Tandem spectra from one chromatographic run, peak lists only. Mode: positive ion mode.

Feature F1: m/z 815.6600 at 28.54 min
(267.2015, 7), (355.1542, 11), (385.1947, 15), (395.2151, 10), (399.3972, 8), (438.2918, 11), (449.3099, 13), (502.2174, 7), (526.3679, 7), (655.5178, 11), (725.4653, 12), (729.3890, 10), (733.2999, 11), (757.4123, 100), (771.3580, 14), (772.9618, 8), (773.5989, 39), (775.1553, 8), (779.1148, 11), (797.3954, 38), (798.1138, 7), (799.3221, 7)

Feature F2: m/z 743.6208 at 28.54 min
(351.1075, 8), (359.2030, 8), (369.1893, 10), (416.1391, 8), (467.3922, 10), (503.4891, 9), (550.7049, 16), (561.2444, 19), (642.0674, 10), (664.5566, 10), (676.9527, 16), (684.4589, 16), (699.5912, 7), (700.2667, 11), (701.2250, 40), (708.0987, 37), (709.5378, 11), (712.3391, 15), (725.6741, 9), (726.4032, 100), (727.4735, 25), (728.7975, 11)

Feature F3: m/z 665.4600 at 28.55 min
(551.3513, 4), (552.2914, 25), (553.2676, 35), (607.1995, 8), (608.2172, 74), (609.2410, 100), (647.2419, 8)

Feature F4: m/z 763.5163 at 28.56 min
(399.4724, 29), (403.3756, 26), (429.1825, 27), (439.3372, 23), (462.3555, 25), (463.1549, 32), (486.2299, 21), (487.2404, 34), (507.1508, 39), (606.9437, 52), (616.8971, 20), (620.4341, 27), (663.3933, 97), (683.5053, 49), (687.1160, 22), (688.6431, 24), (701.2903, 26), (703.7016, 28), (717.3152, 55), (727.4855, 48), (735.2736, 34), (745.2332, 100)

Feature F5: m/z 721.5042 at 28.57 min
(295.1503, 12), (357.2503, 10), (372.2923, 8), (385.2204, 9), (403.2347, 10), (425.0483, 12), (492.2883, 20), (547.0406, 17), (577.4287, 10), (580.4811, 8), (593.1333, 10), (610.3319, 8), (623.5631, 8), (633.6587, 10), (653.1951, 15), (659.7853, 12), (660.9344, 10), (675.3243, 19), (677.3436, 22), (694.0044, 13), (703.1821, 100), (703.8359, 22)

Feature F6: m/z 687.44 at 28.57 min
(335.1387, 19), (345.2539, 17), (347.0606, 17), (365.3779, 15), (371.1616, 14), (383.1043, 14), (424.2425, 16), (489.3980, 16), (527.5054, 23), (559.4081, 24), (605.5997, 16), (620.4631, 14), (625.4734, 28), (627.4927, 17), (641.2284, 39), (643.1972, 54), (651.5729, 21), (659.3430, 52), (660.7560, 36), (668.3794, 14), (669.2972, 100), (670.1965, 58)

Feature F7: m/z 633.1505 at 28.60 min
(305.0602, 15), (316.0740, 14), (333.0795, 15), (369.4447, 15), (423.3974, 19), (430.3585, 15), (432.1085, 16), (487.2218, 15), (523.3488, 20), (546.2899, 19), (573.8216, 22), (575.3936, 15), (587.1033, 46), (588.3156, 18), (589.3128, 53), (590.0872, 29), (597.1341, 28), (604.3493, 24), (614.2023, 100), (615.0742, 24), (615.5844, 49), (616.3732, 17)

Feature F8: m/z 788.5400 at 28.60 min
(292.0558, 12), (342.1875, 38), (378.2418, 12), (411.2672, 14), (463.1488, 21), (471.1520, 11), (522.2275, 20), (609.2977, 25), (650.1776, 12), (651.7091, 25), (660.7552, 11), (663.3754, 62), (664.3019, 27), (665.2702, 100), (691.7214, 13), (728.4023, 29), (730.5439, 27), (742.1753, 14), (744.5731, 27), (760.3089, 12), (770.4363, 75), (771.3839, 18)

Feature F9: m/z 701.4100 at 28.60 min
(311.3492, 11), (323.2605, 10), (352.2313, 12), (357.2188, 20), (442.2945, 10), (448.3967, 11), (467.4124, 13), (470.3997, 10), (480.4363, 17), (525.5084, 10), (538.6702, 11), (574.2692, 12), (639.4799, 30), (641.4279, 16), (643.2124, 14), (655.2874, 24), (656.3316, 11), (657.3878, 52), (680.5797, 11), (682.6115, 21), (683.3107, 100), (684.2208, 28)

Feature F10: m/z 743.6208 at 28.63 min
(311.1658, 14), (368.7581, 14), (379.4457, 16), (409.1779, 20), (447.4547, 12), (463.1328, 12), (513.5616, 19), (606.0573, 15), (623.4348, 12), (664.4768, 17), (685.4677, 14), (696.9217, 28), (697.6216, 15), (699.0399, 19), (700.5345, 14), (708.1707, 19), (715.6771, 12), (716.4577, 17), (725.3309, 100), (725.9755, 15), (726.5220, 28), (727.5822, 16)

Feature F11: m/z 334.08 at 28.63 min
(188.0291, 7), (233.0310, 10), (246.2172, 11), (260.1366, 10), (271.0798, 7), (272.2251, 7), (273.2923, 10), (274.1407, 23), (275.1080, 11), (276.2818, 11), (288.1516, 23), (289.1667, 20), (290.2545, 18), (291.2492, 10), (292.2455, 8), (298.0851, 19), (302.0744, 11), (305.1534, 10), (306.1241, 30), (315.1964, 38), (316.1445, 100), (317.2175, 16)

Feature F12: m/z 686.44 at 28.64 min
(299.1808, 30), (354.8507, 27), (374.2184, 47), (468.3759, 26), (469.3076, 27), (518.4688, 25), (533.2535, 24), (597.2817, 23), (598.1490, 28), (600.2205, 42), (606.0694, 31), (624.6176, 28), (627.0947, 53), (628.4939, 32), (640.5119, 51), (641.2175, 29), (642.2859, 58), (649.6679, 31), (657.2192, 43), (667.3286, 100), (668.0478, 67), (668.6368, 83)

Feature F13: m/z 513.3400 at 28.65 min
(353.9867, 7), (402.7884, 8), (425.4358, 15), (439.3395, 20), (451.0317, 19), (453.2924, 9), (454.2396, 11), (467.1055, 15), (468.2202, 10), (469.2428, 38), (470.2497, 9), (471.1662, 8), (472.1406, 8), (477.2283, 16), (481.1742, 7), (483.2327, 7), (483.9178, 8), (485.2052, 19), (494.6899, 8), (495.2385, 100), (496.3225, 60), (504.3322, 8)

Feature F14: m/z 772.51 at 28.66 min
(349.7331, 35), (395.3761, 20), (458.3573, 18), (459.3163, 12), (477.4541, 13), (548.3627, 18), (635.3204, 13), (655.3372, 18), (662.7697, 19), (663.3690, 100), (684.7073, 28), (701.3796, 21), (709.3600, 14), (712.1337, 15), (714.7032, 32), (725.5936, 19), (726.3564, 13), (727.7564, 29), (729.3858, 15), (730.5168, 23), (744.3734, 19), (754.4879, 98)

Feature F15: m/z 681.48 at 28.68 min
(313.1961, 16), (342.8715, 15), (357.1443, 18), (361.1062, 25), (375.2637, 19), (387.4239, 21), (411.2399, 19), (417.2994, 18), (483.3951, 14), (492.3049, 14), (505.2348, 14), (518.9639, 22), (599.2667, 15), (600.4265, 17), (621.1591, 53), (637.4483, 43), (638.3336, 14), (643.5748, 25), (645.0052, 34), (653.4649, 14), (663.3347, 100), (664.3213, 67)

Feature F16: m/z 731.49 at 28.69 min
(388.6575, 28), (415.0869, 22), (419.1865, 32), (451.3438, 31), (464.0796, 31), (467.1593, 28), (519.2312, 33), (527.1724, 24), (571.2023, 25), (586.3884, 27), (600.8220, 31), (603.4507, 27), (642.1148, 24), (663.0053, 100), (667.3998, 25), (671.2070, 43), (673.5367, 32), (675.2465, 58), (685.1409, 49), (687.4376, 99), (712.4604, 55), (713.2917, 90)

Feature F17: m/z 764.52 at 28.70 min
(312.0254, 38), (346.3280, 14), (382.3217, 23), (385.1306, 13), (397.3955, 16), (406.3604, 31), (412.2202, 19), (414.2962, 21), (469.2301, 14), (475.4429, 43), (482.4353, 36), (484.1524, 19), (484.9120, 19), (507.7757, 23), (592.3106, 20), (608.3008, 14), (641.3074, 15), (664.1970, 61), (669.2263, 18), (720.3965, 73), (721.6101, 37), (746.2703, 100)

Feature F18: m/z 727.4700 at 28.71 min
(377.2962, 12), (397.2617, 15), (401.2299, 13), (431.2838, 32), (432.1092, 100), (433.0317, 16), (437.2928, 18), (448.9377, 22), (450.2351, 13), (453.3685, 13), (455.4325, 11), (473.1298, 14), (474.4200, 15), (610.6541, 15), (665.2562, 32), (683.2907, 40), (684.1168, 33), (685.1814, 11), (691.2935, 27), (699.2714, 18), (708.9754, 40), (709.5008, 44)

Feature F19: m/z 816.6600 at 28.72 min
(352.0570, 21), (366.1459, 12), (447.0591, 16), (505.0581, 14), (506.0669, 12), (518.9763, 19), (551.2293, 13), (613.3255, 14), (638.3073, 16), (656.9772, 22), (663.5856, 47), (711.7296, 29), (729.1018, 17), (754.0166, 38), (757.5009, 14), (758.4062, 69), (770.1531, 18), (772.4055, 23), (774.3439, 100), (798.4115, 67), (799.1237, 13), (800.4026, 13)

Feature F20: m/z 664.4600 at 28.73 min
(496.2110, 4), (551.2798, 28), (552.2737, 37), (607.2775, 56), (608.2994, 100)

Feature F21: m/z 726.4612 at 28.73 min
(247.2926, 4), (325.1797, 5), (347.9651, 4), (430.5073, 5), (431.0645, 90), (432.1153, 21), (445.1600, 10), (446.3945, 6), (447.2376, 6), (449.2214, 14), (462.0954, 4), (473.0565, 8), (488.9897, 5), (555.2426, 4), (623.7443, 6), (662.2543, 9), (682.3080, 8), (683.3187, 18), (707.5247, 4), (708.2596, 29), (708.7801, 5), (726.4527, 100)

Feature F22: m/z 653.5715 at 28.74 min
(205.0663, 5), (316.9442, 4), (369.2972, 11), (377.1866, 6), (383.2723, 13), (384.2114, 9), (389.3371, 5), (401.3185, 6), (407.8681, 4), (481.4833, 5), (483.1805, 4), (484.2779, 4), (507.4045, 5), (550.1984, 4), (566.9144, 12), (575.3360, 4), (587.1068, 7), (611.4191, 9), (616.5077, 4), (636.2400, 31), (637.1941, 18), (653.5734, 100)

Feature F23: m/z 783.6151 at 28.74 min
(349.2656, 13), (357.2227, 18), (359.4096, 19), (372.2249, 17), (402.9309, 14), (404.9555, 18), (423.3099, 18), (431.2939, 27), (475.7312, 14), (482.3898, 17), (489.1511, 16), (491.2206, 18), (574.2926, 15), (655.4151, 20), (655.9730, 14), (669.8865, 14), (673.0621, 22), (736.8342, 14), (739.4397, 41), (748.0807, 18), (765.5245, 100), (766.1180, 21)

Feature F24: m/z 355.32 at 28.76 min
(295.1814, 7), (296.1609, 4), (313.1986, 100), (314.1201, 51), (331.0612, 26), (332.0102, 17)

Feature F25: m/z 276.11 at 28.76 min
(190.1740, 8), (202.1214, 7), (203.1646, 8), (204.0847, 8), (215.0820, 5), (216.1339, 15), (217.1102, 13), (218.1709, 6), (220.2319, 6), (230.1357, 17), (231.1053, 15), (232.2433, 10), (233.1945, 7), (234.1580, 13), (235.0283, 6), (244.0977, 7), (246.1048, 6), (248.0858, 20), (257.0853, 9), (258.0720, 100), (259.0420, 15), (261.0622, 8)

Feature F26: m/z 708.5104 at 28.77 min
(608.2301, 8), (663.2686, 12), (664.3223, 100)

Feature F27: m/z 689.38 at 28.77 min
(333.1997, 11), (347.3774, 14), (356.0392, 15), (359.1290, 23), (385.3171, 13), (397.3339, 24), (413.3337, 30), (435.2130, 14), (449.4778, 15), (472.2132, 15), (520.0349, 12), (571.1259, 19), (595.1993, 18), (625.3704, 15), (627.2660, 12), (627.9084, 12), (644.7110, 16), (645.2687, 68), (648.4145, 14), (670.3408, 46), (671.2401, 100), (672.3123, 45)

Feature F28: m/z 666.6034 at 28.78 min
(232.0378, 5), (435.1675, 5), (463.0504, 5), (464.4071, 5), (490.1248, 6), (537.4031, 5), (546.0906, 6), (553.1058, 12), (554.1947, 22), (602.3833, 5), (606.1852, 12), (608.4047, 11), (609.2764, 37), (610.2905, 100), (622.3362, 10), (623.2559, 20), (625.2942, 11), (637.3943, 5), (638.3994, 6), (639.1431, 5), (648.3238, 39), (649.2585, 23)

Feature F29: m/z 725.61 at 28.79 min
(431.0692, 100), (445.2929, 4), (447.2022, 4), (448.9808, 25), (472.3729, 5), (473.3384, 5), (478.5036, 5), (499.4418, 7), (551.3102, 8), (600.3610, 5), (630.3683, 4), (656.7395, 4), (664.3595, 5), (679.3656, 6), (681.2308, 18), (683.2779, 15), (707.3425, 26), (708.0446, 5)

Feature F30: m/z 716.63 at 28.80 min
(289.0496, 26), (325.0880, 19), (366.3741, 36), (415.0233, 26), (437.3497, 27), (455.3768, 18), (495.3350, 23), (497.5549, 18), (499.5256, 31), (534.2795, 26), (540.4346, 17), (542.2106, 27), (551.0675, 22), (557.2575, 40), (575.2916, 54), (658.5119, 38), (670.1398, 30), (671.3395, 17), (671.9980, 29), (689.2515, 20), (698.2201, 100), (699.4810, 51)

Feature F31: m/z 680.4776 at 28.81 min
(318.8364, 8), (356.1338, 7), (356.8492, 10), (385.9249, 8), (388.2498, 7), (393.2025, 9), (511.2945, 6), (534.5317, 7), (544.7723, 8), (553.2343, 10), (592.8834, 13), (633.9747, 17), (637.2747, 11), (644.4427, 15), (649.2125, 14), (651.3759, 17), (652.4804, 11), (661.2706, 23), (662.0717, 29), (662.6000, 24), (663.3879, 100), (665.1708, 14)

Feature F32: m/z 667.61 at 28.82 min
(317.1832, 13), (319.0792, 15), (344.7811, 14), (359.1758, 13), (387.2215, 22), (479.9074, 11), (507.2206, 15), (521.4470, 17), (525.3951, 16), (543.3787, 10), (555.4041, 13), (587.3069, 11), (588.0613, 13), (603.0892, 24), (610.1815, 12), (611.2614, 23), (623.3469, 14), (624.0562, 26), (639.4540, 14), (649.2820, 39), (650.2417, 100), (661.2763, 10)

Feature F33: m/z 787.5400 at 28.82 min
(420.1875, 4), (608.4119, 12), (663.3187, 21), (664.3214, 100), (667.4220, 5), (685.3720, 6), (728.6560, 7), (743.5565, 7), (745.2141, 5), (768.4068, 7), (769.4447, 16)

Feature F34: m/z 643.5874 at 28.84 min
(285.0688, 20), (364.2722, 12), (379.2712, 10), (404.1714, 12), (433.4720, 10), (561.1741, 24), (564.4438, 11), (569.4437, 11), (583.3018, 24), (585.2190, 29), (591.9636, 14), (597.4671, 11), (598.4390, 15), (599.2328, 47), (600.4589, 19), (602.2842, 13), (609.3281, 12), (614.6259, 12), (615.1831, 17), (616.2460, 12), (625.3808, 100), (626.2032, 52)

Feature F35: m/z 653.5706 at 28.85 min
(215.0872, 15), (219.1218, 14), (261.2180, 13), (321.2109, 14), (341.2541, 18), (369.3274, 17), (382.1447, 13), (383.2618, 100), (389.3009, 31), (401.4725, 17), (498.0185, 12), (507.0581, 22), (579.3860, 20), (583.1985, 14), (607.3489, 40), (609.4594, 52), (612.3196, 18), (625.2242, 26), (626.5150, 18), (635.1207, 91), (635.7003, 14), (636.3481, 26)

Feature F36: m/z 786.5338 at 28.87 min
(607.2291, 12), (663.3244, 100), (767.7072, 7), (768.5934, 5)

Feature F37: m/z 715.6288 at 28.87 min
(319.0221, 19), (355.1482, 34), (357.3664, 13), (368.0046, 15), (386.0921, 13), (409.1677, 14), (447.1496, 12), (467.2360, 14), (481.4289, 13), (595.4721, 19), (601.1904, 13), (635.2403, 13), (643.1355, 14), (657.2954, 34), (669.0685, 56), (671.4077, 23), (680.2993, 16), (687.3743, 12), (688.3964, 16), (697.1719, 100), (698.3267, 48), (700.2365, 14)

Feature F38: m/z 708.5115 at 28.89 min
(607.2669, 15), (663.2577, 100)

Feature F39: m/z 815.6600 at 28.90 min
(314.0946, 9), (463.1877, 16), (467.1353, 9), (496.2253, 7), (522.4931, 8), (545.3079, 11), (559.7798, 7), (573.5727, 9), (625.2769, 8), (641.4095, 8), (655.4524, 7), (725.5084, 18), (755.2272, 7), (756.4823, 9), (757.3668, 100), (757.9907, 9), (768.7598, 6), (771.3933, 16), (773.1172, 31), (773.7972, 8), (797.3094, 32), (798.0475, 13)

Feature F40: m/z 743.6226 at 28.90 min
(368.1338, 14), (399.4012, 10), (422.2675, 11), (432.2614, 10), (454.2310, 14), (492.4964, 15), (495.7025, 13), (563.7516, 19), (572.3339, 11), (644.2966, 12), (665.6235, 10), (671.0370, 11), (676.0922, 12), (683.2297, 14), (699.9775, 14), (701.4330, 39), (716.6582, 14), (717.3307, 10), (726.2436, 100), (727.1346, 29), (727.6538, 15), (728.6120, 16)

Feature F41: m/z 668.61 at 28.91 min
(296.1848, 16), (344.2130, 18), (368.1686, 30), (403.1905, 18), (486.1859, 21), (527.4533, 18), (541.3010, 38), (542.0338, 19), (573.6136, 21), (596.3715, 19), (606.3133, 20), (611.2283, 23), (612.1871, 27), (622.3412, 21), (623.3597, 36), (624.3798, 17), (625.4894, 36), (632.2523, 37), (633.2616, 52), (640.1860, 17), (650.4016, 100), (651.3651, 66)

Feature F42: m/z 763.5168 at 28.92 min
(322.2852, 19), (377.0002, 18), (382.0840, 17), (400.1039, 25), (400.9824, 24), (429.2540, 18), (437.1393, 24), (457.3657, 21), (467.3480, 30), (469.2266, 17), (507.2527, 37), (577.3549, 24), (602.7178, 21), (615.4979, 16), (662.2446, 18), (663.5830, 46), (716.6323, 17), (717.4203, 59), (721.4839, 19), (727.2537, 16), (745.4189, 100), (754.0500, 18)

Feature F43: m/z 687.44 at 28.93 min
(381.2304, 17), (420.9851, 15), (476.1883, 20), (481.3215, 14), (507.2449, 14), (511.4796, 15), (543.3712, 15), (589.0356, 24), (613.3778, 17), (618.3391, 16), (619.3509, 24), (625.1071, 27), (629.4107, 15), (641.1850, 21), (643.4142, 58), (644.1599, 35), (647.8942, 19), (651.2004, 23), (660.2830, 19), (668.6308, 32), (669.4138, 100), (670.4713, 20)

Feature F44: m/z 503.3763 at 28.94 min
(207.0909, 8), (343.0929, 12), (375.0866, 10), (376.1193, 12), (403.2344, 8), (441.3523, 13), (442.1824, 12), (443.4326, 11), (444.2147, 12), (445.2396, 30), (457.0622, 14), (458.0736, 10), (459.2338, 46), (460.2286, 11), (461.2298, 17), (467.3748, 20), (468.1239, 9), (474.1831, 11), (475.2527, 25), (485.2259, 100), (486.1504, 38), (487.2417, 74)

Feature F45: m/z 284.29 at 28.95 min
(87.9053, 20), (101.9303, 15), (116.0337, 10), (158.1643, 12), (172.0480, 11), (200.0702, 10), (213.9993, 13), (224.0536, 15), (225.1059, 17), (238.0455, 12), (239.1561, 13), (240.1208, 20), (241.2430, 16), (242.0514, 29), (243.0868, 20), (254.1772, 10), (256.1579, 42), (257.0262, 13), (266.0983, 100), (267.0433, 40), (268.9982, 14), (270.0043, 9)

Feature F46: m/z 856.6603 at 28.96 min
(355.2227, 81), (388.1392, 48), (400.0895, 44), (421.2824, 46), (423.2182, 40), (471.3005, 44), (472.2092, 54), (482.7068, 100), (506.2217, 64), (513.2675, 46), (530.1174, 44), (574.3216, 40), (587.9240, 42), (630.3982, 66), (639.1955, 41), (664.5958, 44), (681.4500, 44), (748.2281, 61), (795.4904, 40), (809.9477, 39), (812.3344, 40), (841.7637, 53)

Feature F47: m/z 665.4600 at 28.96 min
(552.1246, 14), (552.6489, 5), (553.2643, 34), (608.2767, 44), (609.3589, 100), (621.2593, 9), (646.9979, 5)

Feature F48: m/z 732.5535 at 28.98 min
(261.1737, 15), (360.3342, 26), (389.0870, 22), (404.1728, 20), (414.4765, 15), (430.9376, 19), (431.9461, 14), (467.0762, 15), (476.4362, 34), (478.3621, 34), (496.4330, 16), (547.4871, 16), (571.6807, 29), (595.9748, 25), (664.2451, 23), (670.3166, 15), (672.8746, 20), (688.4008, 41), (704.4055, 16), (705.4418, 20), (714.1979, 100), (715.2570, 23)

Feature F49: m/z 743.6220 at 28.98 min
(358.9149, 11), (366.3537, 10), (379.2314, 7), (391.2772, 10), (403.2415, 10), (460.3283, 9), (574.5820, 9), (586.6215, 9), (597.2776, 7), (655.3558, 8), (666.0903, 10), (685.2520, 14), (697.1175, 8), (698.4451, 8), (699.3474, 12), (700.4398, 11), (707.2026, 17), (712.6418, 12), (715.3034, 7), (725.4277, 100), (726.3806, 21), (727.5596, 10)

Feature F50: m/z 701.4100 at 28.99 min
(309.0201, 52), (335.0247, 31), (386.2004, 38), (391.7228, 31), (397.3113, 50), (414.4634, 47), (441.2297, 49), (448.4589, 38), (480.2022, 43), (613.0565, 34), (625.3190, 33), (638.1461, 33), (642.2239, 38), (643.0970, 38), (657.3223, 99), (663.0197, 35), (665.4735, 72), (671.4299, 33), (674.4402, 31), (682.8876, 82), (683.5116, 100), (684.1721, 51)

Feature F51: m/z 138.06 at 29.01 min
(55.9049, 36), (68.9380, 25), (69.9598, 5), (85.0164, 10), (92.9810, 18), (94.9427, 38), (95.9543, 100), (104.1398, 4), (109.0405, 20), (109.9162, 97), (111.1128, 78), (116.9923, 23), (120.0284, 96), (120.9021, 60), (129.0285, 9)

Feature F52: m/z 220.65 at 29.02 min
(148.0385, 9), (150.0538, 16), (160.1262, 8), (162.0888, 12), (163.1001, 18), (164.0803, 12), (165.1737, 9), (174.1696, 11), (175.1984, 18), (176.0786, 24), (176.9762, 17), (178.0486, 34), (179.0389, 26), (179.9685, 12), (190.0974, 13), (191.0213, 10), (192.0335, 26), (193.0277, 19), (202.0629, 68), (203.0249, 100), (204.1004, 51), (205.0631, 9)

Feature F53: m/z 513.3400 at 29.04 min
(309.2088, 9), (339.2487, 15), (345.2231, 9), (356.2230, 8), (411.1364, 9), (427.2323, 9), (439.3021, 12), (451.2252, 19), (453.2355, 22), (455.0923, 18), (467.1324, 26), (468.2292, 10), (469.1427, 86), (471.2771, 9), (477.2414, 20), (478.2155, 8), (481.0656, 9), (483.2564, 11), (484.5500, 8), (485.1072, 22), (495.2368, 100), (496.1818, 40)

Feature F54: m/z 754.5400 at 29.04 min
(388.0370, 4), (439.3748, 5), (460.4669, 5), (488.4958, 4), (571.4305, 20), (686.5664, 12), (692.3610, 5), (694.8150, 10), (695.3350, 100), (708.0298, 5), (717.6073, 7), (719.1447, 5), (726.5824, 5), (736.2169, 6), (737.1339, 7)

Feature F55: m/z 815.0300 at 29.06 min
(327.3886, 21), (339.9948, 28), (385.4652, 41), (396.2469, 25), (440.2314, 30), (449.1610, 21), (459.1479, 25), (511.2783, 67), (537.0792, 22), (556.3058, 21), (637.3886, 22), (660.2307, 24), (698.3859, 19), (699.5761, 30), (724.4890, 21), (741.2169, 28), (754.6183, 52), (769.2450, 23), (784.4352, 21), (796.2907, 100), (797.3738, 69), (798.6426, 20)

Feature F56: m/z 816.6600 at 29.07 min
(254.1333, 12), (264.8402, 12), (326.3090, 14), (369.2034, 11), (383.1397, 10), (413.4930, 11), (447.3040, 11), (464.4146, 14), (491.1473, 15), (568.6680, 12), (605.6595, 13), (695.4058, 12), (757.3994, 25), (758.3257, 100), (770.4778, 10), (772.7003, 11), (773.7164, 34), (776.1984, 12), (785.6751, 11), (798.1791, 30), (798.7625, 41), (800.2397, 11)

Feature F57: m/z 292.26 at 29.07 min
(178.0633, 4), (205.1639, 4), (217.9919, 4), (219.1344, 100), (231.9854, 7), (233.1417, 6), (236.2140, 4), (246.1529, 8), (247.1286, 7), (248.0776, 10), (249.1886, 5), (250.2055, 9), (260.1631, 4), (264.1223, 9), (265.1087, 5), (274.1190, 49), (275.0444, 20), (278.0990, 4)

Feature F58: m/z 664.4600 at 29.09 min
(496.3398, 5), (551.2632, 22), (552.2213, 39), (607.2531, 44), (608.2158, 100)

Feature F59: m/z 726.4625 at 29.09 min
(343.2665, 6), (374.2214, 5), (405.0694, 6), (431.1045, 100), (432.0811, 32), (449.0294, 12), (450.1031, 5), (462.4800, 8), (473.2260, 4), (474.4497, 4), (598.3613, 9), (682.2690, 11), (683.3705, 7), (698.3539, 5), (708.2983, 17), (709.1914, 5)

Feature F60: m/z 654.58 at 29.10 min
(201.0670, 16), (355.3219, 26), (369.1678, 14), (372.3842, 16), (382.3119, 19), (383.2435, 18), (384.3602, 17), (397.3212, 10), (435.4391, 10), (443.1945, 12), (455.4951, 10), (494.0813, 11), (495.2630, 10), (519.0031, 12), (567.3077, 10), (594.9478, 16), (609.3162, 25), (611.2954, 18), (624.9612, 11), (626.5433, 12), (636.3123, 100), (637.2170, 46)

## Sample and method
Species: Spheciospongia vesparium
Instrument: 7T LTQ FT Ultra, Thermo Fisher Scientific
Setting: near-shore hard bottom reef
Treatment: inhalant reef water
Method: reverse phase LC, positive ESI, FT-ICR
Material: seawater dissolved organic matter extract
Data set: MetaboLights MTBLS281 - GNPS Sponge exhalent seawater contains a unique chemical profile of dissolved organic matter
